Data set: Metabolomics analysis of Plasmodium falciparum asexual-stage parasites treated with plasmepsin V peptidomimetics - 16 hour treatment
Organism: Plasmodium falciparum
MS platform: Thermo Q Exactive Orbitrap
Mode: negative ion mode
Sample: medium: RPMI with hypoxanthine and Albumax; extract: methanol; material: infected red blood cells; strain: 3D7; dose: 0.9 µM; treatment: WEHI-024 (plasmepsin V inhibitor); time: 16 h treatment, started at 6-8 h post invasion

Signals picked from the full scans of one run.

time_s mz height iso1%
966 504.690 7.0e4 -
967 254.846 2.0e5 -
967 586.637 1.2e5 -
967 622.614 9.3e4 -
967 333.060 9.3e4 -
967 856.507 8.1e4 -
967 276.834 6.9e4 -
967 822.520 6.8e4 -
967 96.963 6.2e4 -
967 376.792 6.0e4 -
967 116.951 1.3e5 -
967 160.935 8.8e4 -
967 273.841 7.5e4 -
967 792.524 5.7e4 -
967 960.436 5.6e4 -
968 884.515 5.3e4 -
969 445.053 3.3e5 15
969 652.609 6.1e4 -
969 716.603 5.8e4 -
969 729.606 5.1e4 -
970 646.640 1.1e5 -
970 686.586 6.1e4 -
971 483.009 9.1e4 -
971 679.629 5.4e4 -
972 116.968 1.4e5 -
972 750.572 9.5e4 -
972 678.634 5.4e4 -
972 114.936 5.2e4 -
973 101.024 1.6e5 -
973 182.970 7.3e4 -
973 611.661 5.9e4 -
973 661.639 5.7e4 -
973 886.496 5.3e4 -
974 642.660 7.9e4 -
974 629.647 5.5e4 -
975 116.971 1.0e5 -
975 160.960 8.4e4 -
975 160.968 7.0e4 -
975 524.713 6.5e4 -
975 543.697 5.8e4 -
976 474.725 2.2e5 -
976 235.170 5.7e4 -
976 556.707 5.6e4 -
977 593.675 5.8e4 -
977 492.724 5.1e4 -
978 512.687 1.4e5 -
978 600.729 5.4e4 -
979 289.033 1.9e5 -
979 592.678 6.6e4 -
979 542.698 5.3e4 -
980 712.606 1.2e5 -
981 674.648 1.7e5 35
981 523.719 5.8e4 -
981 711.617 5.6e4 -
982 575.689 6.2e4 -
982 525.710 6.0e4 -
982 623.677 5.2e4 -
983 239.017 6.6e4 -
984 319.044 1.4e5 -
984 812.563 7.3e4 -
984 260.125 5.8e4 -
985 116.946 7.0e4 -
985 643.652 5.7e4 -
985 116.976 5.2e4 -
986 269.088 1.2e5 -
986 625.668 6.0e4 -
987 576.683 8.0e4 -
987 505.734 6.1e4 -
988 638.686 1.1e5 -
988 476.726 9.7e4 -
988 650.606 7.9e4 -
988 742.615 5.7e4 -
988 560.686 5.2e4 -
989 774.606 7.2e4 -
990 714.599 6.5e4 -
990 555.712 6.4e4 -
990 850.524 6.0e4 -
990 624.672 5.8e4 -
990 698.688 5.2e4 -
991 680.618 5.5e4 -
992 612.645 1.3e5 -
992 170.970 1.3e5 -
992 676.643 1.0e5 -
992 203.067 6.4e4 -
993 512.682 1.7e5 -
993 614.641 6.7e4 -
993 506.731 5.6e4 -
993 116.943 5.3e4 -
994 132.995 7.5e4 -
994 133.031 6.3e4 -
994 874.563 5.2e4 28
995 736.645 9.9e4 -
995 116.969 8.3e4 -
995 868.298 6.8e4 -
997 282.020 1.1e5 -
998 261.029 1.8e5 -
998 574.686 1.4e5 -
998 289.116 7.5e4 -
998 738.643 5.3e4 -
999 555.711 5.9e4 -
1001 603.004 1.4e5 22
1003 202.120 7.7e4 -
1012 392.776 8.4e4 -
1012 320.844 6.5e4 -
1013 742.070 1.5e5 28
1013 189.052 9.4e4 -
1016 354.819 6.9e4 -
1018 90.971 2.1e5 -
1018 512.684 7.4e4 -
1019 454.880 5.9e4 -
1020 279.013 9.5e4 -
1021 161.046 8.8e4 -
1021 176.936 7.0e4 -
1022 316.969 8.5e4 -
1022 359.120 6.3e4 -
1023 425.081 1.1e5 22
1023 354.925 6.5e4 -
1026 276.854 8.9e4 -
1028 90.971 2.2e5 -
1031 458.749 5.6e4 -
1032 358.799 6.0e4 -
1033 394.773 6.2e4 -
1035 268.959 1.0e5 -
1035 350.905 8.9e4 -
1035 169.986 8.9e4 -
1035 348.926 7.5e4 -
1037 212.992 2.8e5 5
1037 90.971 2.4e5 -
1038 312.949 6.8e4 -
1038 1030.350 6.4e4 46
1040 241.012 2.2e5 9
1042 376.023 1.2e5 14
1044 413.978 6.2e4 -
1046 166.023 9.0e4 -
1046 689.055 5.3e4 25
1048 725.012 1.1e5 31
1048 785.035 8.2e4 30
1049 687.057 2.0e5 26
1049 822.989 6.2e4 39
1049 709.125 5.7e4 -
1049 633.128 5.1e4 30
1050 713.476 6.5e4 40
1050 671.083 6.2e4 -
1051 747.079 8.5e4 34
1051 336.810 8.3e4 -
1051 328.795 7.3e4 -
1053 356.820 5.6e4 -
1057 326.816 5.8e4 -
1058 290.840 1.6e5 -
1059 254.863 3.3e5 -
1059 222.942 6.5e4 -
1059 317.147 6.0e4 -
1060 256.863 1.6e5 -
1060 232.903 1.2e5 -
1060 203.104 7.2e4 -
1065 200.942 6.7e4 -
1066 292.842 5.8e4 -
1070 320.834 5.6e4 -
1072 247.057 1.2e5 -
1074 208.894 2.9e5 -
1074 270.850 9.4e4 -
1074 176.936 5.6e4 -
1075 310.842 5.7e4 -
1075 346.796 5.4e4 -
1076 274.866 1.3e5 -
1076 311.169 5.4e4 -
1077 194.947 1.1e5 -
1077 96.960 6.5e4 -
1078 505.989 1.2e5 -
1078 216.929 6.3e4 -
1079 174.918 1.3e5 -
1079 330.823 5.5e4 -
1083 238.889 2.4e5 -
1083 312.820 6.5e4 -
1084 272.864 1.6e5 -
1084 204.914 8.3e4 -
1084 308.842 8.2e4 -
1088 338.840 5.4e4 -
1089 254.875 5.5e4 -
1095 166.975 1.6e5 -
1096 88.988 8.2e4 -
1097 174.947 6.2e4 -
1112 290.968 3.4e5 6
1112 541.324 1.2e5 29
1113 275.018 5.6e4 -
1113 388.935 5.6e4 -
1114 604.070 1.3e5 20
1115 392.010 1.9e5 13
1116 176.527 1.5e5 15
1116 376.044 1.5e5 11
1116 609.935 6.2e4 -
1117 489.981 2.0e5 16
1117 775.468 1.7e5 46
1117 511.962 7.3e4 9
1118 194.937 2.9e5 -
1118 452.029 1.9e5 15
1118 474.012 1.2e5 -
1118 587.951 9.4e4 19
1118 527.931 6.9e4 -
1119 173.009 2.1e5 7
1119 200.987 8.9e4 -
1119 625.904 5.5e4 -
1120 232.884 3.5e5 -
1120 149.009 3.4e5 7
1120 134.916 2.4e5 -
1120 323.128 1.1e5 16
1120 186.965 5.5e4 -
1121 88.988 3.5e5 -
1121 98.956 9.0e4 -
1121 129.020 6.7e4 -
1122 138.971 1.7e5 -
1122 196.924 1.5e5 -
1122 174.938 1.3e5 -
1122 330.843 1.1e5 -
1122 254.856 8.7e4 -
1123 174.909 8.3e4 -
1123 352.833 6.3e4 -
1124 208.884 1.4e5 -
1124 288.832 5.3e4 -
1125 118.942 2.4e5 -
1125 192.910 2.0e5 -
1125 232.874 2.0e5 -
1125 292.857 6.6e4 -
1125 158.935 5.5e4 -
1126 216.919 1.0e5 -
1126 270.830 5.6e4 -
1128 226.886 1.6e5 -
1145 422.088 1.1e5 18
1148 191.020 1.6e5 7
1150 304.079 5.8e4 18
1154 88.988 1.1e5 -
1162 172.958 5.7e4 -
1174 88.988 8.1e4 -
1175 144.976 8.3e4 -
1177 274.867 7.0e4 -
1178 272.865 1.5e5 -
1179 100.986 1.4e5 -
1191 515.330 1.0e5 -
1192 487.306 1.8e5 29
1195 489.272 5.7e4 -
1196 258.893 6.0e4 -
1202 88.988 5.2e4 -
1205 192.920 2.6e5 -
1205 292.869 1.1e5 -
1206 222.915 1.9e5 -
1206 308.843 6.0e4 -
1207 226.896 2.3e5 -
1215 96.970 2.5e5 -
1237 417.236 9.3e4 22
1242 320.063 5.2e4 -
1246 338.989 2.1e5 -
1251 240.883 5.3e4 -
1260 322.862 7.5e4 -
1263 328.836 6.1e4 -
1271 260.881 5.2e4 -
1279 249.146 1.2e5 -
1284 252.893 5.5e4 -
1286 278.864 6.0e4 -
1291 317.843 6.2e4 -
1294 232.896 1.6e5 -
1296 267.872 9.4e4 -
1296 307.845 5.6e4 -
1297 282.870 1.3e5 -
1298 247.871 6.6e4 -
1298 241.895 5.2e4 30
1300 199.910 8.6e4 -
1300 221.898 5.9e4 21
1300 275.855 5.5e4 -
1301 208.916 7.6e4 -
1302 399.805 5.9e4 -
1303 330.859 5.7e4 -
1304 249.884 2.8e5 -
1304 382.818 8.5e4 -
1304 338.837 8.4e4 -
1306 299.858 1.9e5 -
1306 266.872 1.7e5 -
1306 222.930 1.0e5 -
1306 332.843 8.3e4 14
1306 291.870 6.6e4 22
1306 257.871 5.3e4 -
1306 302.866 5.2e4 -
1307 349.832 8.5e4 -
1307 340.830 5.2e4 -
1308 148.962 1.1e5 -
1308 316.846 5.3e4 -
1309 290.868 1.9e5 -
1309 288.866 5.6e4 -
1317 356.898 6.0e4 -
1318 306.924 7.8e4 20
1318 404.946 6.3e4 -
1318 340.976 5.9e4 -
1319 318.858 2.6e5 -
1319 370.970 1.4e5 -
1320 352.987 8.1e4 -
1320 323.912 5.7e4 -
1321 279.019 2.1e5 -
1321 271.023 1.3e5 8
1321 487.306 1.1e5 30
1321 419.078 5.3e4 -
1322 393.098 6.9e4 -
1322 485.050 6.1e4 -
1323 319.130 7.8e4 15
1324 304.998 1.5e5 -
1324 118.942 5.4e4 -
1325 408.929 1.2e5 22
1325 267.008 8.7e4 -
1325 398.825 6.4e4 -
1325 260.873 6.0e4 -
1326 158.925 7.7e4 -
1326 196.895 6.5e4 -
1327 276.838 7.3e4 -
1328 146.921 8.1e4 -
1329 294.849 1.1e5 -
1342 232.896 1.1e5 -
1342 332.843 6.2e4 -
1343 338.839 7.0e4 -
1343 382.818 6.3e4 -
1343 349.832 5.6e4 -
1355 330.919 6.4e4 -
1358 319.014 1.3e5 10
1358 384.986 9.5e4 -
1359 145.098 3.3e5 7
1359 354.992 5.7e4 -
1360 487.306 8.0e4 28
1361 293.035 1.4e5 -
1361 285.038 9.0e4 6
1361 367.003 5.9e4 -
1362 281.023 7.9e4 -
1363 313.932 6.8e4 -
1381 292.869 8.9e4 -
1383 264.952 9.1e4 -
1387 282.870 8.5e4 -
1390 168.961 1.1e5 -
1392 275.855 5.4e4 -
1399 226.896 2.2e5 -
1404 299.858 1.7e5 -
1408 267.872 8.2e4 -
1409 326.843 5.9e4 9
1409 208.916 5.8e4 -
1410 382.818 7.1e4 -
1410 349.832 6.2e4 -
1414 332.843 6.1e4 -
1418 338.839 8.1e4 -
1418 390.814 5.3e4 -
1424 242.929 5.2e4 -
1425 94.993 6.8e4 -
1440 377.908 5.3e4 -
1440 514.327 5.2e4 30
1441 303.030 2.2e5 -
1441 295.034 1.1e5 -
1441 294.949 7.9e4 -
1442 385.163 1.1e5 -
1442 305.940 5.3e4 -
1444 131.083 2.2e5 6
1444 376.998 7.2e4 -
1444 441.121 7.1e4 -
1444 347.020 6.4e4 7
1444 394.981 5.2e4 -
1445 195.086 9.1e4 -
1445 347.216 7.0e4 -
1445 309.030 5.8e4 -
1445 364.987 5.7e4 -
1448 329.009 5.8e4 -
1450 335.917 9.3e4 -
1470 94.993 6.4e4 -
1496 267.872 7.7e4 -
1498 275.855 5.9e4 -
1513 94.993 7.0e4 -
1536 94.993 6.8e4 -
1587 290.867 2.4e5 -
1590 366.819 7.9e4 -
1591 329.835 5.4e4 -
1592 288.866 1.0e5 -
1593 429.782 5.7e4 -
1595 208.929 8.8e4 -
1596 258.882 7.7e4 -
1598 231.884 7.2e4 -
1600 230.389 5.1e4 -
1601 338.840 1.4e5 12
1602 222.930 1.1e5 -
1603 266.872 3.0e5 -
1603 316.846 1.1e5 -
1603 225.903 7.1e4 -
1603 390.814 6.8e4 -
1604 134.961 1.7e5 -
1605 221.898 7.1e4 -
1607 349.832 1.2e5 -
1610 449.779 6.1e4 -
1616 234.908 5.2e4 -
1617 299.858 2.7e5 -
1618 399.805 1.2e5 -
1621 336.842 6.2e4 -
1622 291.869 6.3e4 -
1623 241.895 6.3e4 -
1626 208.916 9.0e4 -
1626 330.858 6.7e4 -
1626 432.791 6.6e4 -
1627 230.911 5.1e4 -
1628 332.844 1.7e5 10
1628 382.817 1.2e5 -
